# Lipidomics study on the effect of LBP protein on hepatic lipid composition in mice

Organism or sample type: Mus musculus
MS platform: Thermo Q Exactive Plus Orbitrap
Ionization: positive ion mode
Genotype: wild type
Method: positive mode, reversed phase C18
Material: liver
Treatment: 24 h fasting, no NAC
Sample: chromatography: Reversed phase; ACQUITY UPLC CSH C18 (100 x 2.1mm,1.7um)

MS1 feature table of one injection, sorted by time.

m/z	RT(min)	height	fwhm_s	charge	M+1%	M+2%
671.504	14.54	3.7e6	6	1	35	-
591.440	14.54	3.7e6	6	1	51	-
659.504	14.54	3.6e6	6	1	44	-
854.691	14.54	3.6e6	6	-	-	-
301.227	14.54	3.0e6	8	-	-	-
777.618	14.54	2.6e6	5	1	75	-
331.190	14.54	2.5e6	7	-	-	-
237.112	14.54	2.5e6	6	-	-	-
327.304	14.54	2.4e6	6	-	-	-
575.409	14.54	2.2e6	6	-	-	-
699.533	14.54	2.1e6	6	-	-	-
1612.227	14.54	1.9e6	7	1	102	66
507.346	14.54	1.9e6	6	-	-	-
545.507	14.54	1.8e6	6	-	-	-
739.564	14.54	1.8e6	7	-	-	-
599.556	14.54	1.7e6	7	-	-	-
409.382	14.54	1.6e6	6	-	-	-
263.127	14.54	1.6e6	5	-	-	-
427.284	14.54	1.5e6	6	-	-	-
685.518	14.54	1.4e6	6	-	-	-
245.226	14.54	1.4e6	6	-	-	-
481.331	14.54	1.4e6	6	-	-	-
617.456	14.54	1.3e6	6	-	-	-
477.445	14.54	1.2e6	6	-	-	-
395.367	14.54	1.2e6	6	-	-	-
341.320	14.54	1.2e6	7	-	-	-
210.168	14.54	1.2e6	7	-	-	-
453.299	14.54	1.1e6	5	-	-	-
439.283	14.54	1.1e6	6	-	-	-
521.361	14.54	1.1e6	5	-	-	-
413.268	14.54	1.1e6	8	-	-	-
273.257	14.54	9.6e5	6	-	-	-
563.408	14.54	9.0e5	7	-	-	-
381.350	14.54	8.5e5	6	-	-	-
388.255	14.54	8.3e5	7	-	-	-
643.471	14.54	7.0e5	7	-	-	-
204.400	14.54	6.5e5	6	-	-	-
302.305	14.54	5.9e5	12	-	-	-
962.778	14.56	3.4e6	8	1	61	-
792.552	14.56	1.3e6	17	1	57	-
